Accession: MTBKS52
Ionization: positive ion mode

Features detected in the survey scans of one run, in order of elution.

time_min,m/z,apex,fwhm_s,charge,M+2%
13.25,263.239,2.7e1,6,-,-
13.25,506.259,2.4e1,6,-,-
13.25,526.441,2.2e1,12,-,-
13.25,975.494,7.1e0,4,-,-
13.26,578.195,3.8e1,10,-,-
13.26,484.287,3.4e1,10,-,-
13.26,580.223,1.8e1,8,-,-
13.26,100.014,1.7e1,14,-,-
13.27,966.559,3.8e1,3,-,-
13.27,338.284,3.8e1,12,-,-
13.27,536.198,2.5e1,8,-,-
13.27,482.413,1.6e1,5,-,-
13.27,101.012,1.1e1,4,-,-
13.27,142.995,1.1e1,3,-,-
13.28,417.248,5.4e1,13,-,-
13.28,537.193,4.5e1,4,-,-
13.28,491.286,3.1e1,5,-,-
13.28,1022.470,1.5e1,4,-,-
13.28,270.597,2.6e1,6,-,-
13.28,491.174,2.4e1,4,-,-
13.28,436.266,1.2e1,5,-,-
13.29,245.228,7.1e0,6,-,-
13.30,1020.443,7.1e0,5,-,-
13.31,711.208,1.9e1,5,1,-
13.31,467.271,1.8e1,6,-,-
13.31,269.104,1.6e1,5,-,-
13.31,575.418,7.1e0,4,-,-
13.32,511.722,1.4e1,6,-,-
13.32,715.197,8.1e0,6,-,-
13.32,125.969,6.7e0,4,-,-
13.33,917.525,5.1e1,11,-,-
13.33,966.538,4.5e1,3,-,-
13.33,241.889,2.3e1,4,-,-
13.33,509.299,2.0e1,5,-,-
13.34,141.987,3.4e1,7,-,-
13.34,145.960,2.4e1,6,-,-
13.34,506.265,2.3e1,4,-,-
13.34,1021.472,2.8e1,9,-,-
13.34,473.272,1.8e1,4,-,-
13.34,114.018,1.1e1,6,-,-
13.34,149.024,6.3e0,9,-,-
13.35,537.203,4.8e1,10,-,-
13.35,542.199,2.2e1,6,-,-
13.35,156.992,8.1e0,8,-,-
13.36,101.506,9.1e0,7,-,-
13.37,140.996,2.8e1,14,-,-
13.37,987.518,1.2e1,7,-,-
13.37,591.099,8.1e0,6,-,-
13.38,578.202,3.2e1,12,-,-
13.38,536.201,3.1e1,4,-,-
13.38,489.175,1.0e1,3,-,-
13.39,541.198,5.1e1,7,-,-
13.39,487.370,3.0e1,4,-,-
13.39,639.143,2.8e1,5,-,-
13.39,112.966,7.1e0,5,-,-
13.40,966.539,3.7e1,7,-,-
13.40,540.206,3.3e1,4,-,-
13.40,538.196,2.2e1,12,-,-
13.40,521.243,1.1e1,7,-,-
13.41,113.017,2.7e1,12,-,-
13.41,113.965,2.1e1,6,-,-
13.43,141.958,3.1e1,3,-,-
13.43,141.987,2.5e1,5,-,-
13.44,338.276,2.2e1,5,-,-
13.44,482.410,1.5e1,4,-,-
13.44,117.961,9.1e0,7,-,-
13.44,570.465,9.1e0,5,-,-
13.45,112.521,3.2e1,13,-,-
13.45,101.073,1.5e1,8,-,-
13.45,582.219,1.1e1,6,-,-
13.45,510.225,9.2e0,4,-,-
13.45,539.687,9.1e0,4,-,-
13.45,313.054,7.1e0,4,-,-
13.46,112.517,2.1e1,5,-,-
13.46,1019.503,1.0e1,4,-,-
13.47,102.130,1.0e1,4,-,-
13.48,448.259,4.9e1,5,-,-
13.48,182.966,2.6e1,5,-,-
13.48,142.996,1.5e1,12,-,-
13.48,114.017,8.1e0,8,-,-
13.49,540.198,4.3e1,7,-,-
13.49,186.982,2.8e1,8,-,-
13.49,142.991,1.3e1,6,-,-
13.50,443.349,2.5e1,4,-,-
13.50,153.976,6.5e0,7,-,-
13.50,145.954,2.1e1,4,-,-
13.50,101.511,1.1e1,5,-,-
13.50,111.120,9.1e0,6,-,-
13.51,113.964,1.9e1,6,-,-
13.51,144.985,1.4e1,3,-,-
13.51,140.958,6.6e0,4,-,-
13.52,448.268,4.4e1,6,-,-
13.52,271.100,2.6e1,5,-,-
13.52,165.990,1.8e1,6,-,-
13.53,182.971,3.4e1,5,-,-
13.53,536.193,2.8e1,11,-,-
13.53,313.267,1.7e1,2,-,-
13.53,685.130,1.3e1,6,-,-
13.54,243.892,2.7e1,4,-,-
13.54,542.196,1.5e1,3,-,-
13.55,417.246,5.0e1,10,-,-
13.55,144.993,9.1e0,3,-,-
13.55,101.967,7.1e0,3,-,-
13.56,537.201,3.9e1,7,-,-
13.56,100.014,1.8e1,10,-,-
13.56,580.222,1.7e1,8,-,-
13.56,643.098,9.1e0,4,-,-
13.56,282.922,9.1e0,4,-,-
13.56,530.385,7.1e0,4,-,-
13.56,141.959,2.6e1,7,-,-
13.56,443.342,2.5e1,9,-,-
13.57,511.231,2.6e1,10,-,-
13.57,1022.451,1.1e1,5,-,-
13.57,713.224,1.0e1,5,-,-
13.58,304.980,3.0e1,11,-,-
13.58,491.282,2.4e1,2,-,-
13.58,142.992,1.7e1,8,-,-
13.59,113.968,2.1e1,6,-,-
13.60,541.200,5.1e1,4,-,-
13.60,158.969,2.5e1,4,-,-
13.60,534.284,1.9e1,6,-,-
13.60,338.285,1.9e1,5,-,-
13.60,639.117,1.4e1,4,-,-
13.60,154.973,1.4e1,4,-,-
13.60,715.203,7.1e0,6,-,-
13.60,547.194,7.1e0,5,-,-
13.61,491.187,1.7e1,3,-,-
13.61,114.013,1.1e1,5,-,-
13.61,117.967,1.0e1,3,-,-
13.61,101.072,2.2e1,4,-,-
13.61,110.019,2.1e1,12,-,-
13.61,271.597,1.2e1,5,-,-
13.61,272.095,9.1e0,5,-,-
13.62,473.280,1.9e1,5,-,-
13.62,529.396,1.2e1,4,-,-
13.62,464.213,9.1e0,5,-,-
13.63,184.991,4.6e1,8,-,-
13.63,277.220,1.9e1,4,-,-
13.64,965.557,5.4e1,5,-,-
13.64,542.184,2.1e1,7,-,-
13.64,101.508,1.0e1,2,-,-
13.64,643.124,9.1e0,3,-,-
13.65,291.616,2.3e1,4,-,-
13.65,538.201,2.2e1,4,-,-
13.65,270.603,1.8e1,5,-,-
13.65,487.371,1.2e1,4,-,-
13.65,713.198,9.1e0,4,-,-
13.66,965.543,4.6e1,6,-,-
13.66,578.202,3.1e1,10,-,-
13.66,685.133,1.7e1,8,-,-
13.66,111.119,8.5e0,5,-,-
13.68,263.246,1.8e1,5,-,-
13.68,117.962,1.6e1,12,-,-
13.69,466.271,4.3e1,6,1,-
13.69,966.550,2.7e1,4,-,-
13.69,680.140,8.1e0,3,-,-
13.70,302.979,5.5e1,4,-,-
13.70,158.961,2.1e1,7,-,-
13.70,241.891,1.9e1,5,-,-
13.70,1022.461,1.2e1,3,-,-
13.70,517.378,7.1e0,3,-,-
13.71,537.200,3.5e1,6,-,-
13.72,143.965,4.7e1,3,-,-
13.72,546.403,7.1e0,5,-,-
13.72,141.982,5.0e1,6,-,-
13.72,113.018,3.3e1,22,-,-
13.72,313.265,1.3e1,4,-,-
13.72,244.886,8.1e0,4,-,-
13.73,186.979,3.1e1,9,-,-
13.73,290.614,3.0e1,6,-,-
13.73,319.299,9.8e0,4,-,-
13.74,115.968,3.1e1,26,-,-
13.74,223.995,2.0e1,4,-,-
13.74,145.958,1.9e1,10,-,-
13.74,165.987,1.9e1,4,-,-
13.75,1021.451,1.4e1,8,-,-
13.75,128.957,1.2e1,8,-,-
13.76,448.264,2.5e1,5,-,-
13.76,142.995,1.4e1,5,-,-
13.76,138.973,1.2e1,7,-,-
13.76,584.480,8.3e0,4,-,-
13.77,337.283,4.6e1,2,-,-
13.77,112.520,3.3e1,12,-,-
13.77,137.964,1.1e1,4,-,-
13.77,468.396,1.1e1,5,-,-
13.77,333.146,8.1e0,5,-,-
13.77,711.221,7.1e0,5,-,-
13.78,158.965,2.4e1,7,-,-
13.78,429.328,2.1e1,5,-,-
13.78,525.378,1.9e1,3,-,-
13.78,153.968,8.1e0,4,-,-
13.78,457.225,7.1e0,3,-,-
13.79,556.429,1.0e1,4,-,-
13.80,182.969,4.1e1,7,-,-
13.80,243.889,3.0e1,6,-,-
13.80,790.583,1.3e1,4,-,-
13.82,140.999,3.5e1,15,-,-
13.83,101.074,1.8e1,10,-,-
13.83,506.255,8.1e0,4,-,-
13.84,115.967,2.7e1,12,-,-
13.84,112.522,2.6e1,5,-,-
13.84,452.407,1.6e1,4,-,-
13.85,113.968,2.2e1,5,-,-
13.85,165.992,1.6e1,4,-,-
13.85,101.011,8.9e0,4,-,-
13.85,125.968,7.1e0,3,-,-
13.85,113.517,7.1e0,6,-,-
13.88,746.587,1.7e1,3,-,-
13.88,429.337,1.5e1,3,-,-
13.88,506.270,7.1e0,4,-,-
13.89,141.986,4.0e1,11,-,-
13.89,186.981,3.1e1,9,-,-
13.89,284.918,2.1e1,4,1,-
13.89,144.984,1.7e1,4,-,-
13.89,457.230,1.0e1,3,-,-
13.89,491.174,1.1e1,3,-,-
13.90,140.997,3.4e1,12,-,-
13.90,355.285,1.1e1,5,-,-
13.91,143.961,5.1e1,23,-,-
13.91,182.966,3.8e1,6,-,-
13.91,117.965,1.7e1,4,-,-
13.91,541.181,1.3e1,3,-,-
13.91,130.971,7.1e0,8,-,-
13.92,112.519,2.8e1,15,-,-
13.92,337.280,2.7e1,4,-,-
13.93,145.955,2.7e1,4,-,-
13.93,241.890,2.1e1,4,-,-
13.93,142.992,1.8e1,11,-,-
13.93,101.076,1.6e1,2,-,-
13.94,101.013,1.2e1,5,-,-
13.94,100.012,1.7e1,5,-,-
13.94,658.519,1.2e1,5,-,-
13.94,702.548,1.0e1,3,-,-
13.94,112.126,6.3e0,2,-,-
13.95,110.021,2.2e1,12,-,-
13.95,313.920,9.1e0,6,-,-
13.96,128.956,7.1e0,6,-,-
13.97,110.017,1.8e1,6,-,-
13.98,158.964,2.1e1,5,-,-
13.98,241.894,1.8e1,4,-,-
13.99,245.890,1.7e1,9,-,-
13.99,331.287,1.3e1,3,-,-
14.00,579.199,9.1e0,3,-,-
14.00,102.130,8.5e0,9,-,-
14.00,130.971,7.1e0,8,-,-
14.01,145.958,1.8e1,5,-,-
14.01,658.513,1.4e1,8,-,-
14.02,578.197,2.9e1,4,-,-
14.02,113.965,1.8e1,3,-,-
14.02,536.196,1.5e1,3,-,-
14.02,443.351,1.2e1,3,-,-
14.02,482.406,1.1e1,5,-,-
14.03,101.072,2.0e1,7,-,-
14.04,140.994,3.7e1,3,-,-
14.04,165.989,1.9e1,8,-,-
14.04,100.017,1.5e1,6,-,-
14.04,502.723,1.0e1,3,-,-
14.04,987.565,7.1e0,4,-,-
14.05,965.544,3.2e1,3,-,-
14.05,186.985,3.1e1,5,-,-
14.05,101.011,8.2e0,7,-,-
14.05,353.330,1.6e1,4,-,-
14.05,616.421,1.2e1,3,-,-
14.05,746.567,1.1e1,4,-,-
14.05,101.511,1.0e1,7,-,-
14.06,125.977,7.9e0,4,-,-
14.07,243.885,3.8e1,4,-,-
14.07,269.098,2.1e1,5,-,-
14.07,271.605,1.8e1,5,-,-
14.07,790.604,1.6e1,5,-,-
14.07,145.961,1.5e1,5,-,-
14.07,433.241,1.1e1,3,-,-
14.07,154.967,8.9e0,5,-,-
14.07,686.132,8.1e0,4,-,-
14.08,263.246,1.8e1,8,-,-
14.08,512.238,1.4e1,4,-,-
14.08,1023.455,1.2e1,4,-,-
14.09,537.196,4.0e1,6,-,-
14.09,511.236,2.5e1,9,-,-
14.10,578.206,3.4e1,4,-,-
14.10,610.383,2.7e1,6,-,-
14.10,685.125,2.2e1,3,-,-
14.10,262.230,8.1e0,6,-,-
14.11,965.548,3.7e1,3,-,-
14.11,272.094,1.5e1,6,-,-
14.11,435.253,1.0e1,4,-,-
14.11,917.523,9.1e0,4,-,-
14.11,261.223,3.9e1,8,-,-
14.11,312.268,3.7e1,7,-,-
14.11,338.154,2.6e1,7,-,-
14.11,511.229,2.4e1,7,-,-
14.11,814.426,1.9e1,7,-,-
14.11,100.012,1.4e1,6,-,-
14.11,158.969,1.4e1,5,-,-
14.11,815.420,1.3e1,6,-,-
14.11,751.508,1.0e1,4,-,-
14.11,179.144,7.4e0,4,-,-
14.12,290.613,4.6e1,12,-,-
14.12,570.460,1.9e1,6,-,-
14.12,641.124,1.3e1,5,-,-
14.12,575.432,1.0e1,3,-,-
14.12,117.965,1.0e1,4,-,-
14.12,614.225,7.1e0,4,-,-
14.13,123.119,1.2e1,8,-,-
14.13,539.693,1.0e1,4,-,-
14.14,1021.464,2.9e1,6,-,-
14.14,245.883,1.4e1,5,-,-
14.15,550.434,1.8e1,5,-,-
14.16,337.274,2.0e1,4,-,-
14.16,702.555,1.5e1,4,-,-
14.16,101.007,8.1e0,6,-,-
14.16,511.739,1.2e1,4,-,-
14.17,186.989,2.4e1,6,-,-
14.17,114.015,7.1e0,3,-,-
14.18,537.206,3.2e1,4,-,-
14.18,338.163,1.6e1,4,-,-
14.18,286.916,1.0e1,4,-,-
14.18,502.734,8.1e0,5,-,-
14.19,243.890,3.3e1,6,-,-
14.19,756.532,2.1e1,6,-,-
14.19,284.917,2.1e1,9,-,-
14.19,742.529,1.4e1,8,-,-
14.19,243.209,9.4e0,3,-,-
14.20,540.208,4.9e1,3,-,-
14.20,449.274,4.3e1,3,-,-
14.20,639.134,2.6e1,7,-,-
14.20,223.988,2.3e1,5,-,-
14.20,685.135,2.0e1,7,-,-
14.20,109.103,9.1e0,5,-,-
14.20,457.235,7.1e0,4,-,-
14.20,819.427,7.1e0,3,-,-
14.21,967.557,2.6e1,3,-,-
14.21,613.234,1.4e1,6,-,-
14.21,114.019,1.0e1,9,-,-
14.21,493.211,9.7e0,4,-,-
14.22,143.966,4.1e1,10,-,-
14.22,112.522,2.5e1,6,-,-
14.22,355.281,1.5e1,5,-,-
14.22,102.127,1.1e1,3,-,-
14.22,582.230,6.9e0,4,-,-
14.23,542.200,3.3e1,15,-,-
14.23,245.234,7.6e0,4,-,-
14.24,165.989,1.2e1,5,-,-
14.25,949.534,1.3e1,5,-,-
14.25,575.424,1.1e1,5,-,-
14.26,271.102,5.2e1,23,1,-
14.26,291.615,3.0e1,14,-,-
14.26,550.432,2.1e1,5,-,-
14.26,579.192,1.1e1,4,-,-
14.26,101.015,1.0e1,12,-,-
14.26,244.890,8.1e0,5,-,-
14.27,618.413,2.3e1,6,-,-
14.27,626.340,1.5e1,2,-,-
14.27,503.226,9.1e0,3,-,-
14.27,1022.467,1.6e1,6,-,-
14.28,512.240,1.9e1,10,-,-
14.28,536.199,1.8e1,4,-,-
14.28,654.414,1.0e1,4,-,-
14.28,592.588,8.1e0,7,-,-
14.29,599.421,5.2e1,4,-,-
14.29,616.423,4.9e1,6,-,-
14.29,634.419,4.4e1,5,-,-
14.29,615.416,3.7e1,6,-,-
14.29,573.399,1.9e1,5,-,-
14.29,113.971,1.1e1,7,-,-
14.29,101.512,8.8e0,5,-,-
14.30,542.210,3.4e1,8,-,-
14.30,1024.466,1.3e1,6,-,-
14.30,101.510,1.0e1,7,-,-
14.32,483.288,4.9e1,3,-,-
14.32,511.241,2.2e1,7,-,-
14.32,115.968,2.0e1,7,-,-
14.32,315.291,1.4e1,6,-,-
14.32,167.990,8.1e0,3,-,-
14.33,600.428,3.1e1,3,-,-
14.33,506.263,2.6e1,6,-,-
14.33,452.412,1.6e1,5,-,-
14.33,144.986,1.6e1,6,-,-
14.33,649.423,1.2e1,7,-,-
14.33,689.138,1.0e1,4,-,-
14.33,543.203,3.8e1,10,-,-
14.33,536.199,2.5e1,4,-,-
14.33,241.890,2.0e1,6,-,-
14.33,618.596,8.1e0,4,-,-
14.34,184.989,5.1e1,10,-,-
14.34,540.208,4.6e1,5,-,-
14.34,186.985,2.8e1,8,-,-
14.34,615.402,2.5e1,3,-,-
14.35,540.197,5.4e1,11,-,-
14.35,713.213,1.9e1,5,-,-
14.35,526.446,1.7e1,8,-,-
14.35,483.425,7.1e0,4,-,-
14.36,538.206,2.0e1,9,-,-
14.36,684.150,1.2e1,3,-,-
14.37,223.993,3.4e1,6,-,-
14.37,154.963,1.3e1,4,-,-
14.37,102.127,1.1e1,5,-,-
14.37,782.327,1.0e1,8,-,-
14.38,965.557,3.0e1,3,-,-
14.38,182.969,2.8e1,5,-,-
